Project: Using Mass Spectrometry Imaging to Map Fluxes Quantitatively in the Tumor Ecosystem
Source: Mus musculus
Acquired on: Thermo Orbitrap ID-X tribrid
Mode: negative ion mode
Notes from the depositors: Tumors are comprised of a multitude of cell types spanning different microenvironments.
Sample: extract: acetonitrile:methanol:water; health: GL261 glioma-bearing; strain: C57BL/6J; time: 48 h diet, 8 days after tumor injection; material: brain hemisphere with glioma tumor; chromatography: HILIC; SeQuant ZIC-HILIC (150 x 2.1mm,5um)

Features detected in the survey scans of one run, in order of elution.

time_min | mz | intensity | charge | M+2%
13.64 | 242.895 | 1.9e3 | - | -
13.64 | 398.817 | 1.7e3 | - | -
13.64 | 474.730 | 1.7e3 | - | -
13.67 | 114.980 | 1.7e4 | - | -
13.67 | 158.970 | 1.5e4 | - | -
13.67 | 100.965 | 1.4e4 | - | -
13.67 | 358.799 | 1.0e4 | - | -
13.67 | 250.869 | 8.4e3 | - | -
13.67 | 88.040 | 7.7e3 | - | -
13.67 | 214.911 | 7.3e3 | - | -
13.67 | 312.869 | 6.7e3 | - | -
13.67 | 236.858 | 6.1e3 | - | -
13.67 | 98.025 | 5.7e3 | - | -
13.67 | 436.773 | 5.5e3 | - | -
13.67 | 87.009 | 4.8e3 | - | -
13.67 | 388.781 | 3.2e3 | - | -
13.67 | 139.975 | 3.1e3 | - | -
13.67 | 420.800 | 3.0e3 | - | -
13.67 | 520.757 | 1.7e3 | - | -
13.67 | 488.737 | 1.6e3 | - | -
13.67 | 536.731 | 1.6e3 | - | -
13.67 | 450.781 | 1.5e3 | - | -
13.70 | 92.022 | 8.5e3 | - | -
13.70 | 83.025 | 5.6e3 | - | -
13.70 | 92.025 | 5.0e3 | - | -
13.70 | 74.968 | 4.3e3 | - | -
13.70 | 130.087 | 4.1e3 | - | -
13.70 | 99.926 | 3.5e3 | - | -
13.70 | 102.056 | 3.3e3 | - | -
13.70 | 97.041 | 2.3e3 | - | -
13.70 | 91.024 | 1.8e3 | - | -
13.70 | 102.020 | 1.8e3 | - | -
13.73 | 126.905 | 1.1e4 | - | -
13.73 | 95.980 | 8.3e3 | - | -
13.73 | 306.835 | 6.9e3 | - | -
13.73 | 90.971 | 5.9e3 | - | -
13.73 | 94.990 | 5.8e3 | - | -
13.73 | 93.019 | 5.4e3 | - | -
13.73 | 134.047 | 5.1e3 | - | -
13.73 | 121.041 | 3.7e3 | - | -
13.73 | 107.934 | 3.1e3 | - | -
13.73 | 96.970 | 2.6e3 | - | -
13.73 | 78.961 | 2.1e3 | - | -
13.73 | 93.009 | 2.1e3 | - | -
13.73 | 86.025 | 1.8e3 | - | -
13.73 | 179.056 | 1.8e3 | - | -
13.73 | 296.874 | 1.8e3 | - | -
13.73 | 428.773 | 1.7e3 | - | -
13.73 | 161.944 | 1.5e3 | - | -
13.77 | 176.961 | 5.4e3 | - | -
13.77 | 272.892 | 4.9e3 | - | -
13.77 | 372.806 | 3.5e3 | - | -
13.77 | 174.962 | 2.8e3 | - | -
13.77 | 310.890 | 2.2e3 | - | -
13.77 | 96.009 | 1.8e3 | - | -
13.77 | 94.030 | 1.8e3 | - | -
13.77 | 272.934 | 1.5e3 | - | -
13.77 | 84.009 | 1.4e3 | - | -
13.77 | 510.719 | 1.4e3 | - | -
13.77 | 214.917 | 1.4e3 | - | -
13.80 | 464.788 | 3.4e3 | - | -
13.80 | 94.983 | 2.5e3 | - | -
13.80 | 486.771 | 2.4e3 | - | -
13.80 | 292.859 | 1.8e3 | - | -
13.80 | 116.072 | 1.8e3 | - | -
13.80 | 103.044 | 1.6e3 | - | -
13.80 | 412.800 | 1.5e3 | - | -
13.80 | 127.015 | 1.5e3 | - | -
13.80 | 125.024 | 1.5e3 | - | -
13.83 | 78.958 | 2.7e4 | - | -
13.83 | 94.991 | 7.0e3 | - | -
13.83 | 133.014 | 5.9e3 | - | -
13.83 | 90.971 | 5.5e3 | - | -
13.83 | 426.832 | 5.4e3 | - | -
13.83 | 448.815 | 5.3e3 | - | -
13.83 | 124.040 | 3.3e3 | - | -
13.83 | 356.833 | 2.4e3 | - | -
13.83 | 272.880 | 2.3e3 | - | -
13.83 | 143.108 | 2.1e3 | - | -
13.83 | 216.921 | 2.1e3 | - | -
13.83 | 82.030 | 1.9e3 | - | -
13.83 | 87.045 | 1.9e3 | - | -
13.83 | 470.797 | 1.8e3 | - | -
13.83 | 100.040 | 1.8e3 | - | -
13.83 | 334.851 | 1.7e3 | - | -
13.83 | 109.041 | 1.6e3 | - | -
13.83 | 602.796 | 1.4e3 | - | -
13.87 | 388.876 | 7.9e3 | - | -
13.87 | 410.859 | 7.1e3 | - | -
13.87 | 191.019 | 6.9e3 | - | -
13.87 | 274.887 | 6.3e3 | - | -
13.87 | 178.051 | 4.4e3 | - | -
13.87 | 432.840 | 4.2e3 | - | -
13.87 | 158.950 | 3.9e3 | - | -
13.87 | 148.040 | 3.7e3 | - | -
13.87 | 452.815 | 1.9e3 | - | -
13.87 | 131.035 | 1.8e3 | - | -
13.90 | 434.817 | 1.4e3 | - | -
13.94 | 94.993 | 1.7e4 | - | -
13.94 | 87.009 | 5.9e3 | - | -
